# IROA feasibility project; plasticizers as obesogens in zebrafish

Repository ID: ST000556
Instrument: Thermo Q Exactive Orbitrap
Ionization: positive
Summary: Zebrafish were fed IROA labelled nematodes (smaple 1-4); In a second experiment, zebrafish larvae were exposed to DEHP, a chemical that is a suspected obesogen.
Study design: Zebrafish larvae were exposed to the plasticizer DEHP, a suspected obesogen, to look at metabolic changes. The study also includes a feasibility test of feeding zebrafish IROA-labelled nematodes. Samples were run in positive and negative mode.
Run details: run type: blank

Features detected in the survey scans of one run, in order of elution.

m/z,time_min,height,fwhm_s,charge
174.025,5.28,1.9e4,184,-
166.986,5.28,7.7e4,165,-
99.003,5.29,8.1e4,222,-
164.971,5.29,2.9e4,168,-
200.971,5.32,6.9e4,256,-
192.965,5.32,1.9e4,145,-
138.991,5.32,2.0e4,121,-
151.009,5.32,1.9e4,62,-
90.020,5.32,7.7e4,354,-
118.942,5.32,3.5e4,254,-
88.076,5.33,8.9e4,24,-
92.010,5.33,3.8e4,77,-
152.997,5.35,3.3e4,198,-
101.034,5.36,3.3e4,22,-
157.973,5.37,9.9e4,345,-
203.959,5.38,2.0e4,278,-
82.022,5.40,2.1e4,10,-
228.913,5.41,2.0e4,195,-
90.976,5.42,9.0e4,8,-
85.028,5.42,2.0e4,58,-
70.514,5.45,2.1e4,5,-
117.980,5.45,1.7e4,76,-
125.965,5.50,1.9e4,2,-
103.061,5.50,2.2e4,24,-
119.089,5.51,6.6e4,713,-
89.035,5.52,1.2e5,44,-
99.526,5.53,2.8e4,18,-
125.978,5.54,1.7e4,11,-
90.976,5.54,1.0e5,11,-
80.016,5.57,1.8e4,17,-
188.978,5.58,1.7e4,28,-
82.022,5.59,2.5e4,5,-
88.076,5.59,9.1e4,14,-
97.526,5.62,2.2e4,23,-
82.022,5.66,2.6e4,4,-
125.965,5.67,2.0e4,9,-
79.516,5.67,1.7e4,12,-
99.557,5.68,3.0e4,61,-
126.027,5.68,5.9e4,343,-
70.514,5.70,2.5e4,12,-
82.022,5.71,3.0e4,2,-
90.504,5.72,4.2e4,9,-
93.024,5.73,1.8e4,6,-
152.036,5.74,2.4e4,36,-
101.034,5.75,2.5e4,13,-
125.965,5.75,2.1e4,3,-
82.022,5.77,3.3e4,6,-
90.502,5.77,4.6e4,9,-
181.988,5.77,1.9e4,32,-
79.520,5.78,9.4e4,113,-
93.016,5.78,2.0e4,8,-
122.547,5.78,1.8e4,1,-
195.968,5.78,9.4e4,430,-
142.959,5.79,1.9e4,3,-
129.052,5.80,3.7e4,35,-
89.021,5.80,1.8e4,11,-
83.037,5.83,4.8e4,6,-
153.033,5.83,2.9e4,46,-
211.002,5.83,6.6e4,42,-
90.550,5.84,4.6e4,5,-
99.558,5.85,2.5e4,7,-
142.959,5.85,1.7e4,2,-
83.536,5.86,6.0e4,8,-
70.514,5.86,2.9e4,11,-
99.014,5.87,4.5e4,4,-
106.050,5.88,1.9e4,30,-
83.536,5.90,6.6e4,2,-
83.536,5.92,6.8e4,3,-
154.497,5.92,1.8e4,4,-
76.039,5.92,4.5e4,133,-
107.033,5.92,4.3e4,365,-
134.045,5.93,1.3e5,46,-
99.506,5.93,2.8e4,48,-
102.013,5.95,2.5e4,6,-
167.998,5.96,2.4e4,84,-
198.001,5.96,1.7e4,22,-
101.034,5.96,2.5e4,53,-
118.050,5.97,4.8e4,70,-
83.536,5.98,7.1e4,3,-
88.521,5.98,6.4e4,107,-
224.127,5.99,5.4e4,14,1
163.997,5.99,3.9e4,74,-
100.533,5.99,2.3e4,29,-
88.076,6.00,9.0e4,13,-
90.550,6.00,4.3e4,3,-
103.061,6.01,2.5e4,183,-
82.022,6.01,4.4e4,5,-
93.024,6.03,2.2e4,10,-
83.022,6.06,1.3e5,3,-
99.014,6.06,7.8e4,11,-
84.081,6.06,4.2e4,235,-
70.514,6.06,3.6e4,12,-
83.037,6.07,6.4e4,9,-
77.999,6.12,4.7e4,14,-
70.514,6.12,3.4e4,2,-
177.087,6.13,1.7e4,24,-
99.505,6.13,2.6e4,56,-
99.559,6.15,2.2e4,4,-
77.999,6.16,4.9e4,3,-
75.055,6.16,4.6e4,72,-
